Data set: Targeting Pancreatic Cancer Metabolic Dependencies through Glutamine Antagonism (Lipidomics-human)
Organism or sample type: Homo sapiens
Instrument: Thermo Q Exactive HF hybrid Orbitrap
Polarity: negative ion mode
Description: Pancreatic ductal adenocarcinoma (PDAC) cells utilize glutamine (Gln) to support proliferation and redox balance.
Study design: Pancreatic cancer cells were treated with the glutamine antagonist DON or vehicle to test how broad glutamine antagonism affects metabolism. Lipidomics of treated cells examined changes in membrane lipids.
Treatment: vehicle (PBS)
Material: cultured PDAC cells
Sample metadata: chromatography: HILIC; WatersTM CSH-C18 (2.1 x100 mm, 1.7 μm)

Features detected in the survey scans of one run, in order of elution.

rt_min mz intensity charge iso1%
10.53 90.9545 3.1e4 - -
10.53 328.8780 2.7e4 - -
10.53 152.8666 2.2e4 - -
10.53 150.9375 2.1e4 - -
10.55 222.9139 9.9e4 - -
10.58 197.8514 7.8e4 - -
10.58 162.9589 4.2e4 - -
10.58 77.7744 3.1e4 - -
10.58 194.9390 2.9e4 - -
10.58 114.9366 2.8e4 - -
10.58 134.8644 2.1e4 - -
10.60 195.8544 5.2e4 - -
10.60 134.0457 3.5e4 - -
10.60 112.0507 2.9e4 - -
10.60 172.9158 1.9e4 - -
10.60 168.8761 1.8e4 - -
10.62 272.8823 5.7e4 - -
10.62 134.0464 4.1e4 - -
10.62 173.9566 3.1e4 - -
10.62 188.9389 2.2e4 - -
10.62 282.0642 1.9e4 - -
10.64 116.9502 3.6e4 - -
10.64 107.0353 3.4e4 - -
10.64 165.0395 2.5e4 - -
10.64 114.9340 2.4e4 - -
10.64 157.1228 2.0e4 - -
10.64 174.9532 1.9e4 - -
10.64 181.0274 1.8e4 - -
10.67 195.9051 8.9e4 - -
10.67 94.9631 7.3e4 - -
10.67 368.0366 2.4e4 - -
10.67 176.0086 2.3e4 - -
10.67 174.9542 2.2e4 - -
10.69 100.9846 2.5e4 - -
10.69 99.9247 1.8e4 - -
10.72 118.0726 9.5e4 - -
10.72 94.9957 8.4e4 - -
10.72 78.9578 4.9e4 - -
10.72 158.0420 3.0e4 - -
10.72 213.9999 2.8e4 - -
10.72 217.9368 1.9e4 - -
10.72 279.9717 1.9e4 - -
10.74 71.0127 5.1e4 - -
10.74 257.9094 3.0e4 - -
10.74 146.9644 2.7e4 - -
10.74 165.0400 2.0e4 - -
10.77 347.0737 8.9e4 1 11
10.77 99.9243 7.3e4 - -
10.77 215.9402 3.1e4 - -
10.77 77.7519 3.1e4 - -
10.77 143.9141 2.8e4 - -
10.77 121.5051 2.2e4 - -
10.79 203.0277 8.1e4 - -
10.79 334.9983 4.6e4 - -
10.79 297.0370 2.7e4 - -
10.79 91.0050 2.0e4 - -
10.79 77.7861 2.0e4 - -
10.79 77.7410 1.9e4 - -
10.79 338.9933 1.9e4 - -
10.82 264.1008 8.1e4 - -
10.82 275.0552 4.7e4 - -
10.82 114.9349 4.3e4 - -
10.82 121.4833 4.1e4 - -
10.82 336.9954 3.6e4 - -
10.82 170.9648 3.1e4 - -
10.82 121.5295 2.7e4 - -
10.82 77.7533 2.3e4 - -
10.82 312.0452 2.2e4 - -
10.82 74.0120 2.1e4 - -
10.82 87.0438 2.0e4 - -
10.82 281.0719 1.9e4 - -
10.82 435.1648 1.9e4 - -
10.82 293.0146 1.9e4 - -
10.82 367.1043 1.8e4 - -
10.85 125.8987 1.0e5 - -
10.85 77.0273 4.6e4 - -
10.85 100.9321 3.6e4 - -
10.85 375.1522 3.5e4 - -
10.85 226.0476 3.3e4 - -
10.85 192.9876 2.5e4 - -
10.85 179.0548 2.3e4 - -
10.85 306.0994 2.2e4 - -
10.85 77.7511 2.1e4 - -
10.85 300.0004 1.8e4 - -
10.85 77.7850 1.8e4 - -
10.87 139.9831 7.9e4 - -
10.87 121.5269 4.3e4 - -
10.87 158.0427 4.2e4 - -
10.87 94.9913 2.6e4 - -
10.87 242.0787 2.5e4 - -
10.87 169.0976 2.3e4 - -
10.87 121.4603 2.2e4 - -
10.87 152.9950 1.9e4 - -
10.87 121.5490 1.9e4 - -
10.89 303.1236 5.5e4 - -
10.89 171.0460 2.9e4 - -
10.89 94.9913 2.4e4 - -
10.89 123.0849 2.4e4 - -
10.89 297.0253 2.3e4 - -
10.89 121.5062 2.1e4 - -
10.89 134.8938 1.9e4 - -
10.92 77.7746 3.3e4 - -
10.92 328.1239 3.3e4 - -
10.92 170.9960 2.9e4 - -
10.92 121.5050 2.8e4 - -
10.92 191.0194 2.7e4 - -
10.92 209.0655 2.6e4 - -
10.92 131.0447 2.3e4 - -
10.92 91.0364 2.0e4 - -
10.92 77.7404 2.0e4 - -
10.94 271.1015 3.4e4 - -
10.94 146.9653 2.9e4 - -
10.94 562.0341 2.6e4 - -
10.94 96.9686 2.2e4 - -
10.94 191.0183 1.9e4 - -
10.96 121.4844 3.5e4 - -
10.96 77.7532 2.7e4 - -
10.96 121.0040 2.7e4 - -
10.96 77.7758 2.4e4 - -
10.98 95.9747 9.9e4 - -
10.98 112.9843 4.6e4 - -
10.98 241.0107 3.5e4 - -
10.98 77.7749 2.8e4 - -
11.00 130.0609 6.2e4 - -
11.00 114.9353 4.3e4 - -
11.00 88.0539 2.4e4 - -
11.00 158.0428 2.0e4 - -
11.00 152.0428 1.9e4 - -
11.03 96.9760 1.0e5 - -
11.05 94.9965 6.9e4 - -
11.05 164.9813 3.0e4 - -
11.05 165.0576 2.9e4 - -
11.05 90.9549 2.4e4 - -
11.05 88.0247 2.2e4 - -
11.05 90.9863 2.2e4 - -
11.05 76.9570 2.2e4 - -
11.05 88.0545 2.1e4 - -
11.05 76.9814 2.0e4 - -
11.07 174.9540 3.1e4 - -
11.09 76.9565 2.7e4 - -
11.09 172.9155 2.4e4 - -
11.09 235.9525 2.3e4 - -
11.09 313.9299 1.8e4 - -
11.12 173.9566 5.2e4 1 13
11.12 117.9276 5.1e4 - -
11.12 94.9912 2.2e4 - -
11.14 242.0509 4.0e4 - -
11.14 121.4849 1.9e4 - -
11.14 77.7527 1.9e4 - -
11.16 85.0282 4.2e4 - -
11.16 179.0554 3.8e4 - -
11.16 174.9535 3.3e4 - -
11.16 222.9139 3.2e4 - -
11.16 162.0472 2.3e4 - -
11.16 162.9596 2.3e4 - -
11.16 161.0072 2.3e4 - -
11.19 101.0230 5.4e4 - -
11.19 77.7519 2.4e4 - -
11.19 143.0335 1.9e4 - -
11.19 116.9499 1.8e4 - -
11.21 99.0437 4.9e4 - -
11.21 121.4835 4.1e4 - -
11.21 144.0650 2.9e4 - -
11.23 121.5275 4.0e4 - -
11.23 77.7750 3.1e4 - -
11.23 121.5049 2.4e4 - -
11.23 304.0698 2.1e4 - -
11.23 367.1039 2.1e4 - -
11.23 283.0289 1.8e4 - -
11.25 231.0612 8.4e4 - -
11.25 208.9840 5.8e4 - -
11.25 170.0451 4.2e4 - -
11.25 108.0113 4.0e4 - -
11.25 94.9914 2.9e4 - -
11.27 108.0110 4.5e4 - -
11.27 77.9684 4.4e4 - -
11.27 170.9960 3.4e4 - -
11.27 361.0059 3.0e4 - -
11.27 163.9991 2.9e4 - -
11.27 144.0659 2.7e4 - -
11.27 325.1242 2.6e4 - -
11.27 196.0535 2.6e4 - -
11.27 121.5522 1.8e4 - -
11.27 121.4637 1.8e4 - -
11.30 297.9718 7.8e4 - -
11.30 125.8988 7.1e4 - -
11.30 125.0055 5.8e4 - -
11.30 499.1268 4.9e4 - -
11.30 375.9486 4.6e4 1 13
11.30 188.1016 4.4e4 - -
11.30 77.7526 4.4e4 - -
11.30 76.9809 2.8e4 - -
11.30 568.1526 2.1e4 - -
11.30 457.1659 1.9e4 - -
11.32 94.9959 9.2e4 - -
11.32 292.0575 8.0e4 - -
11.32 201.0183 7.1e4 - -
11.32 121.5270 6.3e4 - -
11.32 77.7519 5.1e4 - -
11.32 121.5057 4.8e4 - -
